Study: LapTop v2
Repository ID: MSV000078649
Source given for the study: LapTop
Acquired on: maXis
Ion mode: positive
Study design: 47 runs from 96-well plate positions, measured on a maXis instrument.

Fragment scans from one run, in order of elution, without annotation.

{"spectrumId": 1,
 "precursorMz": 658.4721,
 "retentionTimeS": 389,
 "masses": [655.424, 623.443, 656.452, 473.368, 167.106, 448.280, 425.331, 655.458, 321.239, 369.183, 355.284, 261.213, 311.255, 369.229],
 "heights": [100, 88, 75, 60, 51, 51, 50, 48, 44, 41, 40, 39, 39, 39]}

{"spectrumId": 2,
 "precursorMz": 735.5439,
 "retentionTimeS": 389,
 "masses": [733.467, 461.267, 163.116, 383.196, 465.216, 504.083, 269.146, 437.285, 296.138, 439.225, 719.436, 161.096, 331.195, 362.208],
 "heights": [100, 44, 43, 42, 37, 37, 35, 35, 34, 33, 32, 31, 31, 31]}

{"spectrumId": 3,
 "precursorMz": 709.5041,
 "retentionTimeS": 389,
 "masses": [707.493, 365.139, 184.071, 227.127, 521.331, 159.113, 171.104, 522.329, 355.293, 705.438, 706.467, 541.330, 73.932, 124.997],
 "heights": [100, 7, 7, 6, 6, 6, 6, 5, 5, 5, 5, 5, 4, 4]}

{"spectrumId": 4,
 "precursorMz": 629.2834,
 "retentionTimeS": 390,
 "masses": [261.110, 513.368, 317.170, 626.436, 225.163, 262.108, 201.161, 318.172, 109.096, 157.098, 229.158, 627.406, 409.131, 627.372],
 "heights": [100, 54, 38, 36, 35, 34, 33, 32, 31, 30, 30, 28, 27, 27]}

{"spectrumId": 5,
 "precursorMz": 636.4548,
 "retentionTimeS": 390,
 "masses": [633.323, 633.432, 634.434, 317.174, 634.323, 321.241, 159.116, 339.175, 319.225, 321.125, 335.264, 355.240, 451.314, 227.065],
 "heights": [100, 73, 55, 54, 47, 18, 16, 14, 14, 13, 12, 11, 11, 11]}

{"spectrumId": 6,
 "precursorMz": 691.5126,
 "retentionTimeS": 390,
 "masses": [689.448, 689.428, 688.443, 313.263, 117.070, 478.328, 145.103, 367.217, 355.291, 516.331, 109.102, 227.130, 415.232, 528.324],
 "heights": [100, 98, 92, 91, 87, 86, 82, 79, 78, 74, 73, 71, 71, 67]}

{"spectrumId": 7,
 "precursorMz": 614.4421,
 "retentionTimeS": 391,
 "masses": [611.381, 325.202, 612.377, 417.311, 167.106, 165.134, 381.298, 159.068, 596.087, 295.891, 311.252, 365.133, 473.271, 524.442],
 "heights": [100, 95, 77, 70, 63, 57, 56, 54, 54, 52, 51, 51, 51, 51]}

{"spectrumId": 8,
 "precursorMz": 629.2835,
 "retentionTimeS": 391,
 "masses": [261.108, 409.126, 507.196, 317.172, 627.370, 262.117, 411.130, 388.256, 410.124, 105.031, 592.878, 401.241, 409.162, 625.428],
 "heights": [100, 75, 53, 52, 37, 31, 31, 29, 25, 24, 23, 21, 21, 20]}

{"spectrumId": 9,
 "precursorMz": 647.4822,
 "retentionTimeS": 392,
 "masses": [645.411, 614.397, 331.190, 159.112, 119.084, 184.072, 614.880, 645.400, 265.142, 365.135, 147.121, 189.083, 388.239, 174.109],
 "heights": [100, 79, 56, 51, 50, 49, 47, 46, 45, 38, 38, 37, 34, 34]}

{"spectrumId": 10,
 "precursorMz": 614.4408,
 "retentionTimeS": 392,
 "masses": [611.370, 121.099, 317.164, 163.149, 611.415, 531.393, 109.100, 309.179, 612.417, 155.107, 313.272, 612.366, 313.143, 438.337],
 "heights": [100, 90, 60, 57, 56, 56, 55, 54, 53, 52, 51, 50, 48, 47]}

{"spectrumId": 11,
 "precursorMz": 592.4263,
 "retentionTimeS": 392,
 "masses": [551.331, 589.393, 590.375, 552.338, 590.404, 590.395, 589.317, 553.338, 365.139, 569.341, 363.173, 311.252, 233.115, 251.982],
 "heights": [100, 99, 82, 70, 60, 45, 34, 33, 29, 28, 27, 26, 26, 25]}

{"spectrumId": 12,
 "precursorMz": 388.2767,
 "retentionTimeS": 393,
 "masses": [276.122, 148.115, 216.096, 194.117, 328.219, 116.036, 225.133, 302.226, 139.141, 149.029, 105.085, 177.111, 386.310, 108.051],
 "heights": [100, 38, 29, 28, 27, 21, 20, 18, 18, 17, 17, 16, 16, 16]}

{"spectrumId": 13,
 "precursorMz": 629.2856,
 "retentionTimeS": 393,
 "masses": [261.107, 409.123, 627.393, 507.198, 410.127, 333.169, 317.176, 385.165, 508.203, 105.032, 163.088, 109.099, 189.016, 139.078],
 "heights": [100, 92, 44, 29, 21, 19, 15, 14, 14, 13, 13, 12, 12, 11]}

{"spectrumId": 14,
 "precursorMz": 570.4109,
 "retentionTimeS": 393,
 "masses": [568.364, 567.375, 118.844, 385.233, 388.243, 311.258, 134.111, 421.246, 446.254, 345.188, 203.107, 320.260, 562.841, 213.113],
 "heights": [100, 52, 49, 43, 40, 37, 35, 34, 34, 33, 29, 29, 28, 27]}

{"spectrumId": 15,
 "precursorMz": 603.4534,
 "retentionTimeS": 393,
 "masses": [163.075, 570.357, 317.168, 319.220, 333.167, 601.377, 570.856, 105.033, 311.259, 205.045, 365.137, 331.191, 322.229, 323.230],
 "heights": [100, 88, 85, 83, 74, 66, 65, 59, 51, 50, 49, 48, 46, 42]}

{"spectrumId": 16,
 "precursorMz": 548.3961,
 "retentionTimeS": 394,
 "masses": [545.352, 546.352, 419.232, 245.140, 546.432, 267.117, 281.139, 321.243, 229.157, 321.161, 233.117, 184.072, 283.749, 146.108],
 "heights": [100, 79, 36, 25, 25, 24, 22, 20, 19, 18, 18, 18, 18, 17]}

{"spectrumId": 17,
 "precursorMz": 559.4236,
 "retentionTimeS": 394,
 "masses": [557.373, 277.179, 194.120, 311.261, 331.159, 319.222, 352.260, 207.060, 237.119, 173.085, 540.757, 173.056, 431.111, 163.126],
 "heights": [100, 62, 58, 58, 50, 49, 48, 47, 45, 45, 44, 43, 43, 42]}

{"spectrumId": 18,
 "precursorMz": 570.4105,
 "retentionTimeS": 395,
 "masses": [568.379, 567.369, 551.362, 503.329, 343.212, 427.292, 507.344, 374.247, 161.144, 423.801, 251.121, 152.107, 175.116, 245.076],
 "heights": [100, 76, 66, 58, 56, 54, 52, 46, 45, 43, 42, 41, 41, 40]}

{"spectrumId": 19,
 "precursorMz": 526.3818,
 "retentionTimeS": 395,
 "masses": [523.330, 523.374, 109.070, 329.205, 193.081, 209.121, 187.147, 291.261, 387.243, 111.082, 158.119, 205.122, 233.117, 271.157],
 "heights": [100, 92, 86, 80, 71, 67, 62, 59, 58, 56, 56, 56, 56, 56]}

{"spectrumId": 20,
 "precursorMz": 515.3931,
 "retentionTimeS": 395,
 "masses": [513.341, 219.100, 497.337, 275.113, 153.128, 218.150, 137.929, 379.807, 151.158, 212.113, 371.253, 457.330, 231.131, 384.273],
 "heights": [100, 42, 29, 29, 27, 26, 24, 24, 23, 22, 22, 22, 21, 21]}

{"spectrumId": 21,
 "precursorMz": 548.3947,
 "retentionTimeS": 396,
 "masses": [545.344, 546.348, 261.106, 401.294, 230.065, 546.278, 193.108, 395.341, 323.188, 227.127, 425.178, 336.259, 121.105, 171.103],
 "heights": [100, 58, 28, 18, 16, 16, 16, 16, 14, 14, 14, 13, 13, 13]}

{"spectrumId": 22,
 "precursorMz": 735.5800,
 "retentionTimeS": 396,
 "masses": [733.476, 421.214, 409.288, 733.527, 249.109, 731.479, 417.214, 125.095, 717.408, 291.200, 547.369, 293.168, 733.392, 691.455],
 "heights": [100, 44, 39, 34, 32, 32, 32, 31, 31, 29, 29, 27, 27, 27]}

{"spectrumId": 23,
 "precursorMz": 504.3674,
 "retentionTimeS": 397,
 "masses": [502.325, 95.088, 233.123, 293.213, 501.359, 502.356, 273.181, 279.252, 498.806, 429.012, 381.305, 233.169, 364.297, 199.095],
 "heights": [100, 92, 92, 91, 88, 77, 71, 69, 69, 65, 62, 61, 59, 58]}

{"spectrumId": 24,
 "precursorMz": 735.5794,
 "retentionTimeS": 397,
 "masses": [733.509, 733.453, 732.517, 139.108, 437.203, 438.264, 731.470, 563.385, 510.331, 112.117, 265.097, 439.254, 505.332, 95.090],
 "heights": [100, 89, 60, 51, 49, 49, 46, 42, 42, 40, 40, 40, 40, 39]}

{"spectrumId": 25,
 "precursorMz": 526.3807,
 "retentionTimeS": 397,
 "masses": [371.254, 523.362, 329.212, 524.336, 313.212, 524.349, 234.122, 356.224, 259.126, 167.102, 227.127, 259.163, 235.127, 411.245],
 "heights": [100, 96, 88, 80, 70, 57, 53, 52, 52, 50, 50, 47, 45, 45]}

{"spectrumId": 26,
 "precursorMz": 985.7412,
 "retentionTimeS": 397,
 "masses": [615.419, 983.623, 543.346, 622.415, 363.169, 499.326, 982.642, 433.099, 661.383, 515.298, 571.282, 981.563, 455.251, 686.421],
 "heights": [100, 98, 95, 91, 89, 88, 88, 83, 83, 78, 77, 73, 70, 70]}

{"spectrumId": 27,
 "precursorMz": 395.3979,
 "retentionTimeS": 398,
 "masses": [117.071, 119.086, 105.069, 145.101, 159.116, 143.085, 131.084, 129.071, 393.204, 133.102, 147.117, 118.072, 144.091, 161.131],
 "heights": [100, 89, 81, 67, 56, 45, 44, 40, 40, 38, 36, 35, 33, 32]}

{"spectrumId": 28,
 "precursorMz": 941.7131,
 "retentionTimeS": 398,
 "masses": [615.426, 937.539, 476.344, 490.342, 515.327, 531.356, 151.109, 313.281, 479.284, 481.338, 938.540, 205.085, 611.322, 623.370],
 "heights": [100, 98, 72, 70, 63, 63, 62, 62, 59, 59, 56, 55, 53, 52]}

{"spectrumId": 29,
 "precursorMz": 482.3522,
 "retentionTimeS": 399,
 "masses": [479.340, 479.334, 480.329, 151.110, 121.105, 119.087, 237.225, 421.250, 221.147, 316.202, 480.318, 269.230, 449.341, 279.220],
 "heights": [100, 97, 84, 47, 47, 44, 37, 37, 35, 35, 34, 33, 32, 29]}

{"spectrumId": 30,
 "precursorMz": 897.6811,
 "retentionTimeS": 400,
 "masses": [427.201, 894.563, 239.093, 895.558, 895.525, 895.611, 317.215, 249.184, 719.423, 894.606, 489.315, 485.386, 403.216, 326.184],
 "heights": [100, 90, 79, 78, 63, 61, 57, 55, 55, 54, 52, 52, 51, 50]}

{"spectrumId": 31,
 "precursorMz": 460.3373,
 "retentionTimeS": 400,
 "masses": [458.305, 313.274, 177.122, 231.126, 231.150, 458.264, 157.086, 156.095, 205.128, 327.183, 268.205, 447.381, 457.313, 305.172],
 "heights": [100, 92, 76, 76, 76, 73, 67, 66, 66, 66, 64, 64, 64, 62]}

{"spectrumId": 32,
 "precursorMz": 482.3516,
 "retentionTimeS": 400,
 "masses": [479.335, 479.297, 363.256, 480.315, 197.073, 285.243, 425.293, 121.103, 463.310, 169.116, 98.101, 286.264, 171.907, 149.098],
 "heights": [100, 62, 55, 52, 48, 42, 38, 37, 37, 36, 35, 35, 35, 34]}

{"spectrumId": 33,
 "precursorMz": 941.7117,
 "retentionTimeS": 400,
 "masses": [427.211, 289.151, 410.182, 939.616, 400.323, 697.422, 368.167, 607.395, 937.594, 147.121, 206.206, 149.135, 88.904, 629.383],
 "heights": [100, 85, 76, 72, 70, 65, 62, 61, 61, 60, 59, 58, 57, 57]}

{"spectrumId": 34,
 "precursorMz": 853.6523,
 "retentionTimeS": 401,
 "masses": [851.560, 491.329, 850.249, 184.072, 283.014, 850.506, 407.309, 293.148, 221.124, 850.554, 407.247, 807.492, 628.407, 379.757],
 "heights": [100, 49, 47, 44, 41, 41, 40, 39, 38, 37, 36, 36, 35, 33]}

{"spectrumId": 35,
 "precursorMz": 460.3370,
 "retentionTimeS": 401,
 "masses": [457.308, 286.248, 457.341, 139.113, 285.239, 153.087, 458.295, 458.350, 243.209, 229.209, 314.250, 135.115, 126.099, 161.090],
 "heights": [100, 94, 82, 55, 53, 51, 50, 50, 47, 45, 45, 43, 39, 39]}

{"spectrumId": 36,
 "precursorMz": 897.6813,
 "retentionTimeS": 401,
 "masses": [895.635, 427.211, 205.122, 895.549, 677.417, 415.247, 893.631, 412.194, 548.328, 116.072, 493.329, 894.533, 338.129, 99.072],
 "heights": [100, 75, 66, 63, 59, 58, 57, 57, 52, 51, 49, 48, 47, 44]}

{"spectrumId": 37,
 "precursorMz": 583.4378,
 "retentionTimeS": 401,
 "masses": [581.359, 581.385, 580.402, 135.117, 521.405, 341.222, 252.118, 313.135, 219.219, 493.257, 518.118, 147.082, 290.173, 311.294],
 "heights": [100, 95, 42, 36, 29, 26, 25, 23, 23, 22, 22, 22, 22, 22]}

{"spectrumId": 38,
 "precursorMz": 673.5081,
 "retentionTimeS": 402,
 "masses": [671.439, 670.451, 603.375, 149.094, 193.125, 145.102, 419.223, 429.255, 371.257, 443.263, 470.348, 585.435, 129.068, 158.978],
 "heights": [100, 60, 52, 47, 42, 39, 38, 36, 34, 32, 32, 32, 31, 31]}

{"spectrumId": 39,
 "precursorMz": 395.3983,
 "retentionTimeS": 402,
 "masses": [105.070, 117.069, 145.101, 159.118, 119.084, 131.085, 133.103, 185.132, 91.054, 129.070, 107.084, 115.053, 173.133, 109.100],
 "heights": [100, 74, 73, 73, 50, 50, 43, 37, 33, 32, 31, 30, 26, 24]}

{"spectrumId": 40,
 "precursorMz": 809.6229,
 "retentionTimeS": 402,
 "masses": [184.074, 807.535, 467.344, 341.197, 806.550, 465.328, 323.186, 481.376, 547.359, 213.107, 469.313, 369.228, 444.345, 185.089],
 "heights": [100, 66, 51, 40, 38, 38, 33, 33, 33, 31, 30, 29, 29, 27]}

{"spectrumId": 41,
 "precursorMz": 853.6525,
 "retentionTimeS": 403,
 "masses": [851.517, 411.300, 851.573, 395.198, 677.447, 849.511, 521.346, 133.101, 785.508, 711.412, 400.342, 471.396, 105.071, 382.140],
 "heights": [100, 94, 93, 87, 65, 64, 63, 58, 55, 54, 53, 52, 51, 51]}

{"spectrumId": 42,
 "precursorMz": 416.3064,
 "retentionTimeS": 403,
 "masses": [111.042, 397.305, 285.237, 383.334, 146.096, 181.992, 375.267, 57.064, 163.167, 267.137, 166.083, 295.064, 295.227, 365.316],
 "heights": [100, 95, 91, 88, 83, 83, 73, 70, 69, 69, 64, 64, 64, 63]}

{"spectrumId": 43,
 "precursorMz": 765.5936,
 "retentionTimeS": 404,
 "masses": [763.477, 161.133, 409.258, 299.195, 334.238, 762.458, 703.539, 761.497, 275.268, 445.307, 763.389, 154.966, 573.353, 721.459],
 "heights": [100, 72, 37, 34, 34, 34, 34, 33, 33, 32, 32, 31, 31, 31]}

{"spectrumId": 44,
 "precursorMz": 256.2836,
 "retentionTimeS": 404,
 "masses": [201.193, 97.067, 150.148, 100.959, 186.184, 149.950, 153.133, 181.103, 115.967, 185.960, 158.977, 224.135, 120.087, 155.006],
 "heights": [100, 98, 92, 87, 83, 81, 75, 73, 71, 69, 67, 67, 65, 65]}

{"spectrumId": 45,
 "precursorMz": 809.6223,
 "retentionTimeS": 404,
 "masses": [184.073, 806.502, 427.259, 807.519, 125.014, 223.105, 82.109, 805.503, 557.372, 352.286, 163.876, 441.231, 448.230, 572.516],
 "heights": [100, 88, 70, 62, 45, 45, 44, 42, 41, 40, 39, 39, 37, 37]}

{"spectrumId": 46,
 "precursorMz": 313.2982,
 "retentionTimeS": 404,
 "masses": [161.095, 135.043, 162.099, 115.055, 150.066, 105.070, 146.070, 118.075, 223.085, 311.164, 136.048, 92.027, 91.070, 163.111],
 "heights": [100, 54, 35, 23, 21, 20, 19, 15, 14, 14, 12, 11, 10, 10]}

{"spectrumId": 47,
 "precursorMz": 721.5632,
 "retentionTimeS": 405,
 "masses": [719.461, 465.330, 405.265, 717.442, 718.492, 157.095, 513.849, 717.485, 565.414, 136.087, 309.218, 531.364, 249.145, 637.120],
 "heights": [100, 51, 34, 34, 29, 27, 26, 26, 25, 24, 23, 23, 23, 23]}

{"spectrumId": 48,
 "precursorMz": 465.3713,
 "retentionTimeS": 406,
 "masses": [463.296, 133.068, 137.108, 234.143, 418.312, 245.144, 349.707, 427.345, 341.740, 383.287, 463.249, 120.078, 128.024, 241.012],
 "heights": [100, 52, 50, 50, 48, 47, 47, 47, 46, 46, 45, 44, 44, 44]}

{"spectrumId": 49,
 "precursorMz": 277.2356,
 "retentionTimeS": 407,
 "masses": [151.062, 150.054, 166.086, 134.060, 167.089, 190.069, 245.138, 106.121, 67.898, 144.854, 244.168, 107.074, 121.878, 163.050],
 "heights": [100, 71, 61, 19, 9, 9, 7, 6, 6, 6, 6, 6, 6, 6]}

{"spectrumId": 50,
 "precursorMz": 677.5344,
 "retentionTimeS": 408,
 "masses": [349.272, 675.442, 350.274, 347.257, 353.270, 410.226, 201.160, 673.430, 195.064, 314.274, 333.175, 405.228, 291.148, 515.379],
 "heights": [100, 77, 38, 37, 28, 21, 19, 18, 18, 18, 18, 17, 16, 16]}

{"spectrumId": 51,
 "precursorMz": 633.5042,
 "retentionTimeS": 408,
 "masses": [631.413, 333.166, 333.210, 349.184, 335.184, 630.409, 353.266, 617.424, 305.142, 299.197],
 "heights": [100, 45, 42, 39, 36, 33, 30, 24, 23, 22]}

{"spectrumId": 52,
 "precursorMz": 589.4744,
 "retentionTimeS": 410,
 "masses": [411.361, 412.365, 317.171, 587.383, 133.068, 227.121, 131.085, 157.099, 95.085, 555.361, 315.187, 159.112, 586.398, 173.098],
 "heights": [100, 20, 15, 10, 8, 8, 7, 7, 7, 7, 7, 6, 6, 6]}

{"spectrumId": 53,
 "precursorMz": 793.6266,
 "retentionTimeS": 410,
 "masses": [435.311, 433.155, 437.286, 791.514, 436.300, 429.305, 109.066, 411.353, 436.349, 250.089, 433.291, 466.342, 378.208, 434.292],
 "heights": [100, 63, 59, 36, 32, 31, 30, 30, 29, 28, 28, 28, 27, 27]}

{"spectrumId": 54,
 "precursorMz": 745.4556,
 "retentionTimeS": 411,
 "masses": [384.192, 385.196, 272.067, 386.200, 745.465, 743.475],
 "heights": [100, 33, 19, 4, 3, 2]}

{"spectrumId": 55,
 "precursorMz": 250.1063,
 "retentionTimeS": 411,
 "masses": [203.074, 176.060, 204.080, 177.069, 151.054, 232.078, 205.080, 178.075, 202.062, 175.054, 150.048, 105.035, 233.085, 152.059],
 "heights": [100, 78, 69, 36, 26, 23, 18, 16, 15, 10, 9, 9, 8, 8]}

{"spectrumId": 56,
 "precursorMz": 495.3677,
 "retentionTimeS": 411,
 "masses": [413.320, 493.318, 191.074, 123.082, 331.227, 414.409, 295.155, 177.047, 162.135, 207.157, 262.086, 415.331, 247.138, 271.117],
 "heights": [100, 52, 31, 30, 22, 21, 21, 20, 19, 19, 18, 18, 18, 18]}

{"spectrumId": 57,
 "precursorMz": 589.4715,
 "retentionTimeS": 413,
 "masses": [317.172, 587.381, 519.358, 318.175, 411.350, 195.144, 493.694, 548.418, 281.108, 377.269, 119.087, 227.122, 105.072, 291.173],
 "heights": [100, 44, 34, 32, 32, 21, 21, 20, 20, 20, 19, 19, 19, 19]}

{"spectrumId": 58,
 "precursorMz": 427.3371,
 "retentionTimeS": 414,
 "masses": [425.286, 147.129, 143.086],
 "heights": [100, 2, 2]}

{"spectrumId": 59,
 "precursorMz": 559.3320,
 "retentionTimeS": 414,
 "masses": [142.939, 261.147, 439.339, 557.385, 440.338, 479.334, 142.074, 455.331, 171.097, 256.179, 163.108, 195.061, 421.244, 441.337],
 "heights": [100, 78, 68, 57, 57, 56, 40, 38, 36, 35, 34, 33, 31, 31]}

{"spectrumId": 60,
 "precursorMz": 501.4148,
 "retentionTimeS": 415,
 "masses": [499.368, 245.136, 121.101, 498.355, 121.089, 308.833, 111.084, 182.132, 440.367, 440.225, 140.081, 199.072, 283.270, 460.365],
 "heights": [100, 55, 52, 44, 37, 34, 32, 31, 31, 30, 30, 30, 30, 30]}

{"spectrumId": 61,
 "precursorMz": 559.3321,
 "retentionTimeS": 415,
 "masses": [557.352, 439.339, 235.133, 261.147, 142.942, 109.106, 137.091, 479.323, 166.122, 135.117, 342.207, 229.147, 247.057, 313.266],
 "heights": [100, 62, 55, 44, 42, 38, 38, 37, 28, 26, 26, 25, 25, 25]}

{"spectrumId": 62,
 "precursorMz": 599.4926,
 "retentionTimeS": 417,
 "masses": [597.400, 109.102, 247.122, 597.344, 353.204, 142.939, 571.406, 224.153, 483.362, 170.837, 500.370, 253.187, 241.052, 561.360],
 "heights": [100, 88, 84, 83, 80, 72, 70, 68, 66, 63, 63, 60, 59, 59]}

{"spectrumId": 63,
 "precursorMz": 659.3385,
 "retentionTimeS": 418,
 "masses": [657.446, 317.179, 109.102, 325.273, 389.239, 656.449, 289.191, 391.239, 451.321, 196.073, 469.342, 199.111, 233.194, 318.199],
 "heights": [100, 78, 61, 46, 42, 42, 41, 41, 41, 41, 40, 39, 39, 38]}

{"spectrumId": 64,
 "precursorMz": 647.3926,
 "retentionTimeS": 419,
 "masses": [527.389, 645.431, 528.392, 221.116, 267.157, 345.202, 241.123, 287.141, 325.272, 567.399, 235.130, 367.206, 525.281, 461.343],
 "heights": [100, 43, 42, 17, 16, 16, 15, 15, 15, 15, 15, 14, 14, 14]}

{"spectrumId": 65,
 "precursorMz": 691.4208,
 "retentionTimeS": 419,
 "masses": [571.416, 572.423, 689.455, 199.098, 265.096, 295.181, 391.272, 629.437, 347.255, 391.246, 527.399, 142.939, 349.281, 587.412],
 "heights": [100, 41, 31, 28, 26, 26, 25, 25, 24, 23, 23, 22, 22, 22]}

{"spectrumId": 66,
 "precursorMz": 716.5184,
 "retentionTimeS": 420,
 "masses": [713.464, 714.469, 325.270, 647.337, 713.965, 401.231, 531.376, 633.441, 365.130, 634.464, 619.367, 365.265, 375.287, 227.143],
 "heights": [100, 53, 46, 34, 33, 31, 29, 27, 25, 25, 24, 22, 22, 22]}

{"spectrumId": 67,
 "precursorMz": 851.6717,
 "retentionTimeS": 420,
 "masses": [779.428, 233.120, 505.335, 849.511, 381.222, 373.240, 563.358, 847.567, 463.297, 849.113, 807.987, 456.300, 465.242, 351.207],
 "heights": [100, 73, 73, 72, 61, 59, 59, 58, 55, 55, 54, 53, 53, 52]}

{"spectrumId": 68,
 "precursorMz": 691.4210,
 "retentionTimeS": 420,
 "masses": [571.418, 689.453, 239.084, 572.421, 688.478, 95.044, 391.271, 287.153, 361.204, 167.068, 415.194, 399.211, 365.177, 527.378],
 "heights": [100, 77, 35, 33, 31, 23, 22, 21, 20, 19, 18, 17, 16, 16]}

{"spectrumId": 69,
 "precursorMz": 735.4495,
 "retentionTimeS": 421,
 "masses": [615.444, 733.471, 616.450, 556.458, 421.258, 287.139, 434.259, 557.455, 731.510, 449.314, 538.438, 435.219, 655.436, 409.208],
 "heights": [100, 81, 54, 36, 29, 28, 28, 27, 27, 26, 24, 24, 24, 23]}

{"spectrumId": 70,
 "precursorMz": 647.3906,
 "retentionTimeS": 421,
 "masses": [527.396, 645.427, 335.218, 528.393, 337.233, 391.273, 142.940, 407.237, 319.216, 221.118, 347.140, 337.102, 529.390, 644.420],
 "heights": [100, 100, 57, 46, 38, 37, 36, 36, 34, 32, 29, 28, 28, 28]}

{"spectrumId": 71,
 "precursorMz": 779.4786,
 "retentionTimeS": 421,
 "masses": [659.472, 777.490, 776.526, 142.940, 435.314, 184.075, 660.486, 465.326, 307.152, 776.456, 423.306, 287.144, 217.076, 518.259],
 "heights": [100, 55, 43, 42, 39, 38, 38, 33, 33, 33, 32, 31, 29, 29]}

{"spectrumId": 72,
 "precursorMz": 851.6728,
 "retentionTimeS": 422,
 "masses": [780.554, 650.431, 317.175, 849.568, 381.149, 552.375, 659.500, 848.518, 383.198, 847.541, 109.062, 849.037, 445.287, 848.562],
 "heights": [100, 88, 87, 77, 75, 75, 72, 71, 64, 64, 63, 62, 61, 61]}

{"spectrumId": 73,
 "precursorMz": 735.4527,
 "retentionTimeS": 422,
 "masses": [615.441, 733.484, 731.477, 616.440, 391.278, 732.508, 495.260, 547.350, 293.203, 292.155, 465.358, 732.453, 139.949, 304.734],
 "heights": [100, 84, 50, 49, 46, 38, 35, 35, 33, 31, 30, 30, 29, 28]}

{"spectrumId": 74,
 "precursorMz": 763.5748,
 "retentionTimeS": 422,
 "masses": [759.531, 759.473, 761.507, 365.141, 659.476, 184.074, 760.502, 707.461, 718.521, 322.201, 495.251, 433.220, 449.337, 410.262],
 "heights": [100, 94, 81, 67, 66, 61, 55, 54, 48, 41, 41, 40, 40, 39]}

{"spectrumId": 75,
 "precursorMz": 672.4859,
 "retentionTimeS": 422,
 "masses": [347.255, 669.441, 670.443, 123.082, 313.206, 348.255, 483.325, 590.438, 659.520, 111.126, 488.705, 635.415, 249.108, 670.500],
 "heights": [100, 52, 51, 33, 33, 31, 31, 29, 29, 29, 28, 27, 26, 25]}

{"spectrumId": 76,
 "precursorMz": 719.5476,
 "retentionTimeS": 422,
 "masses": [717.477, 716.481, 650.431, 715.474, 401.221, 717.387, 286.267, 419.238, 417.225, 165.134, 189.094, 675.434, 191.107, 258.997],
 "heights": [100, 87, 63, 44, 42, 41, 38, 38, 37, 34, 34, 34, 31, 31]}

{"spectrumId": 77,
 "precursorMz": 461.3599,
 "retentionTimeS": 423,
 "masses": [155.080, 134.031, 95.087, 454.174, 305.255, 457.860, 151.085, 108.089, 206.128, 417.256, 272.173, 367.282, 90.875, 95.072],
 "heights": [100, 98, 92, 81, 80, 80, 78, 77, 73, 73, 72, 72, 70, 70]}

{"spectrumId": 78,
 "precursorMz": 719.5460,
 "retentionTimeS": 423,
 "masses": [717.475, 347.253, 367.229, 716.467, 463.258, 349.195, 461.273, 363.201, 650.419, 402.225, 529.336, 715.483, 92.052, 417.220],
 "heights": [100, 69, 58, 52, 51, 46, 46, 44, 40, 39, 39, 38, 38, 37]}

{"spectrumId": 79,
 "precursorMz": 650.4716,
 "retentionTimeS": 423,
 "masses": [647.435, 648.430, 283.264, 377.225, 629.441, 313.273, 647.345, 325.189, 125.096, 223.097, 635.438, 265.139, 227.126, 351.217],
 "heights": [100, 54, 46, 34, 29, 27, 26, 25, 25, 25, 24, 24, 23, 23]}

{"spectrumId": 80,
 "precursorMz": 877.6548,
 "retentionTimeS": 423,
 "masses": [875.583, 161.098, 874.577, 649.443, 595.330, 547.329, 283.150, 438.313, 483.312, 119.089, 123.044, 464.389, 604.379, 449.318],
 "heights": [100, 41, 40, 38, 36, 36, 32, 31, 28, 27, 27, 27, 27, 26]}

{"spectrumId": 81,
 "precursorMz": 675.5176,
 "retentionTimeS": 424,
 "masses": [348.258, 347.254, 672.421, 673.442, 672.938, 419.226, 673.948, 225.074, 421.291, 557.358, 213.113, 191.024, 601.396, 349.161],
 "heights": [100, 73, 60, 46, 43, 31, 30, 28, 27, 24, 24, 23, 21, 21]}

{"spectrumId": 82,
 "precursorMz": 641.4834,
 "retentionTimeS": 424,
 "masses": [639.385, 639.442, 347.254, 606.884, 638.473, 638.422, 333.162, 598.415, 365.145, 623.459, 345.200, 373.236, 457.321, 639.924],
 "heights": [100, 100, 75, 51, 48, 47, 41, 38, 36, 36, 36, 36, 34, 33]}

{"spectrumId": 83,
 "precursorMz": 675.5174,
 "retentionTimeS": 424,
 "masses": [347.255, 673.437, 419.229, 348.275, 672.447, 672.486, 420.294, 359.211, 641.428, 331.174, 401.220, 348.268, 315.152, 672.937],
 "heights": [100, 66, 55, 44, 41, 33, 32, 31, 29, 27, 25, 25, 24, 24]}

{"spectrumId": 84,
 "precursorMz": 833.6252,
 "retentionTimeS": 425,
 "masses": [831.538, 347.258, 507.356, 137.095, 463.284, 374.231, 429.250, 829.515, 417.187, 717.509, 761.519, 233.076, 467.313, 184.074],
 "heights": [100, 68, 55, 53, 48, 44, 44, 43, 42, 42, 41, 40, 40, 39]}

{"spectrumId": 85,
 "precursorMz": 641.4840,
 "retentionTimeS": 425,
 "masses": [639.417, 606.396, 347.250, 606.901, 607.402, 345.202, 638.413, 332.214, 365.141, 623.496, 625.438, 373.237, 631.351, 346.204],
 "heights": [100, 99, 87, 80, 71, 66, 59, 45, 44, 43, 43, 42, 41, 41]}

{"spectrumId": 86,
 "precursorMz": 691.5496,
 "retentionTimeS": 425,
 "masses": [689.456, 365.138, 689.504, 366.143, 688.479, 317.172, 327.284, 573.363, 133.100, 661.441, 377.246, 547.340, 113.060, 184.072],
 "heights": [100, 99, 54, 39, 32, 31, 31, 30, 29, 29, 27, 27, 26, 26]}

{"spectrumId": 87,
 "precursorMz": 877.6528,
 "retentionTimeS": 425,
 "masses": [875.586, 875.532, 875.468, 874.580, 563.360, 707.461, 479.242, 107.055, 435.365, 687.484, 457.294, 509.375, 329.253, 874.627],
 "heights": [100, 65, 55, 42, 39, 38, 37, 34, 33, 32, 32, 32, 31, 31]}

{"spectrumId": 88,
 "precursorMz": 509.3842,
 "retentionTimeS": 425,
 "masses": [507.351, 313.278, 241.985, 435.324, 130.083, 163.068, 506.343, 197.099, 197.073, 109.100, 441.340, 208.973, 245.151, 111.082],
 "heights": [100, 78, 63, 63, 61, 57, 56, 55, 53, 52, 52, 51, 51, 50]}

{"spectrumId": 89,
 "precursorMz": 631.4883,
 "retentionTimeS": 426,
 "masses": [629.411, 628.914, 628.408, 377.196, 389.251, 505.344, 375.251, 223.097, 372.253, 375.203, 447.292, 333.168, 448.235, 453.089],
 "heights": [100, 55, 41, 39, 34, 34, 28, 27, 26, 25, 25, 24, 21, 21]}

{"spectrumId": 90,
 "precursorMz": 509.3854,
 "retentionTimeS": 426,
 "masses": [197.079, 507.350, 507.358, 253.107, 231.119, 313.272, 314.273, 197.219, 335.245, 306.159, 149.100, 339.259, 133.079, 445.318],
 "heights": [100, 63, 52, 39, 30, 28, 27, 25, 23, 22, 22, 22, 21, 21]}

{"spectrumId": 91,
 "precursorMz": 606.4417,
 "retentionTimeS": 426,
 "masses": [603.436, 604.448, 604.387, 283.267, 506.379, 459.339, 559.369, 306.172, 491.269, 601.352, 216.061, 602.876, 156.053, 249.150],
 "heights": [100, 64, 43, 23, 19, 15, 13, 13, 13, 13, 12, 12, 12, 12]}
